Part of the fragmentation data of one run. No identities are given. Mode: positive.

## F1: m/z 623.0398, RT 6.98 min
{"moz": [351.9643,393.9706,415.9745,455.9866,475.9957,477.9906,540.0073,541.0064,558.0182,623.0330], "intensity": [9,14,8,15,16,31,88,7,30,100]}

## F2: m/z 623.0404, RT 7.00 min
{"moz": [393.9718,413.9760,415.9770,455.9869,475.9938,477.9903,540.0066,541.0100,558.0184,623.0317], "intensity": [16,14,10,16,15,31,80,11,21,100]}

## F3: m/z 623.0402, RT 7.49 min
{"moz": [323.2537,393.9698,413.9793,455.9911,475.9921,477.9911,540.0068,541.0113,558.0182,623.0328], "intensity": [13,13,7,10,20,30,78,11,21,100]}

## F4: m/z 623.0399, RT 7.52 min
{"moz": [323.2569,324.2603,393.9724,415.9732,475.9953,477.9890,540.0068,541.0076,558.0174,623.0324], "intensity": [48,7,11,10,13,29,75,8,18,100]}

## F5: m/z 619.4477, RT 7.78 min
{"moz": [393.9701,415.9756,455.9866,457.9819,475.9961,477.9905,540.0074,541.0194,558.0189,619.4438], "intensity": [15,7,11,9,16,35,100,9,26,15]}

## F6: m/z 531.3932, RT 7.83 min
{"moz": [132.9869,137.0591,179.0639,531.3882], "intensity": [5,10,8,100]}

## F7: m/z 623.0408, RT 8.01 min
{"moz": [393.9735,413.9798,415.9741,455.9902,457.9860,475.9926,477.9891,540.0076,541.0090,558.0161], "intensity": [21,10,14,16,7,16,33,100,9,28]}

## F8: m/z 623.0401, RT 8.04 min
{"moz": [393.9693,413.9819,415.9759,455.9884,475.9966,477.9913,540.0057,541.0159,558.0157,623.0316], "intensity": [19,14,13,17,19,35,86,8,23,100]}

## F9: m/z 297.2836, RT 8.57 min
{"moz": [67.0544,69.0704,79.0543,81.0701,83.0864,93.0703,95.0862,97.0668,107.0863,135.1179], "intensity": [32,52,49,47,35,100,37,32,32,41]}

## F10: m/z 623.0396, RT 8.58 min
{"moz": [393.9675,413.9789,415.9743,455.9868,475.9924,477.9902,540.0056,541.0115,558.0162,623.0309], "intensity": [11,6,12,9,16,29,77,14,28,100]}

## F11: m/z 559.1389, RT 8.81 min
{"moz": [80.9486,179.1068,195.1056,209.0779,216.9263,253.1399,293.1395,327.1458,557.4188,559.1351], "intensity": [8,6,6,6,9,8,9,8,6,100]}

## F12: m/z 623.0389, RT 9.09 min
{"moz": [393.9716,413.9795,415.9763,455.9889,475.9981,477.9893,540.0065,541.0054,558.0142,623.0310], "intensity": [14,12,8,16,16,34,82,8,27,100]}

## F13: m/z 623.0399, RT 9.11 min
{"moz": [331.9583,393.9722,413.9807,415.9705,455.9850,475.9956,477.9897,540.0043,541.0067,558.0170], "intensity": [8,22,12,9,23,18,37,100,14,40]}

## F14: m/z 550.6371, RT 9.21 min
{"moz": [90.9776,123.0418,181.0869,193.0864,217.0831,237.1138,265.1092,265.1775,298.3536,307.1459], "intensity": [35,100,31,37,33,31,46,50,70,32]}

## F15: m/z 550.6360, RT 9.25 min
{"moz": [93.0723,123.0443,179.0696,242.8538,251.0876,295.1215,305.1433,547.3947], "intensity": [37,100,47,39,31,36,41,37]}

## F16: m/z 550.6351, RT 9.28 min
{"moz": [90.9774,123.0414,179.0688,181.0803,197.0775,235.1334,295.1144,311.1507,547.3905,550.6299], "intensity": [6,9,7,7,8,7,8,6,6,100]}

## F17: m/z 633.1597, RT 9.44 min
{"moz": [123.0422,179.0682,184.8882,195.1029,197.0801,226.9514,257.1146,309.1663,311.1488,633.1505], "intensity": [4,3,3,4,5,7,3,4,4,100]}

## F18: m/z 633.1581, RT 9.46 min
{"moz": [90.9772,123.0398,137.0568,184.8920,211.0941,226.9564,237.1121,293.1333,631.4069,633.1505], "intensity": [3,4,3,4,3,5,3,3,3,100]}

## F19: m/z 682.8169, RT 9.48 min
{"moz": [123.0418,163.1094,195.0981,226.9496,293.1040,385.1880,410.8506,663.4608,680.3275,681.3135], "intensity": [100,59,77,51,54,58,82,51,53,60]}

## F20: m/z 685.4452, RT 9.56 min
{"moz": [123.0424,137.0586,193.0827,195.0690,216.9247,226.9521,249.1173,253.1119,683.6233,685.4354], "intensity": [15,7,7,7,9,15,7,8,6,100]}

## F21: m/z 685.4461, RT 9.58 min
{"moz": [123.0411,137.0573,181.0842,193.0845,209.0787,226.9500,235.1275,253.1033,311.1487,685.4388], "intensity": [13,11,8,7,8,15,9,7,9,100]}

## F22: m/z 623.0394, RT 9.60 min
{"moz": [123.0412,393.9705,415.9701,455.9871,475.9930,477.9897,540.0060,541.0085,558.0159,623.0312], "intensity": [9,12,9,15,16,34,90,10,27,100]}

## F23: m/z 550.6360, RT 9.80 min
{"moz": [90.9747,123.0426,179.1095,181.0815,205.0870,209.0780,211.0983,298.3495,423.2431,550.6279], "intensity": [4,14,3,5,6,4,4,5,4,100]}

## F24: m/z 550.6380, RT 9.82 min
{"moz": [123.0429,137.0578,139.0716,184.8885,221.0792,233.1076,237.1115,271.1146,293.1382,351.1724], "intensity": [100,90,64,86,80,64,91,61,89,66]}

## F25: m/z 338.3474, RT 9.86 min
{"moz": [69.0704,81.0702,83.0859,93.0699,95.0861,97.0650,97.1015,107.0863,109.1011,121.1033], "intensity": [75,49,100,43,63,40,79,47,47,47]}

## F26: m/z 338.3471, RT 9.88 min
{"moz": [69.0704,81.0703,83.0856,93.0705,95.0859,97.0649,97.1018,100.0758,107.0860,121.1016], "intensity": [88,52,100,60,76,52,77,52,54,59]}

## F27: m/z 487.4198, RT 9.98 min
{"moz": [90.9763,123.0405,139.0736,158.9630,181.0826,197.0747,209.0831,295.1649,485.3880,487.4131], "intensity": [7,15,6,11,9,8,8,6,6,100]}

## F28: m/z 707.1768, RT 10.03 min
{"moz": [123.0426,197.0775,200.9568,216.9319,226.9550,237.1097,253.1056,703.4221,705.5333,707.1672], "intensity": [7,4,5,3,6,3,4,4,3,100]}

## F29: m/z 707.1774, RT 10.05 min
{"moz": [123.0442,137.0562,197.0777,216.9212,223.0971,226.9518,237.1147,275.1700,368.8835,707.1681], "intensity": [4,6,5,5,4,10,4,4,5,100]}

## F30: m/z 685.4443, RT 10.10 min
{"moz": [123.0409,137.0579,158.9656,197.0763,216.9210,226.9516,251.1336,295.1497,351.1846,685.4343], "intensity": [14,7,7,8,26,21,8,9,9,100]}

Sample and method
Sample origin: Homo sapiens
Mass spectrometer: maXis
Material: feces
Clinical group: Crohn's disease
Study: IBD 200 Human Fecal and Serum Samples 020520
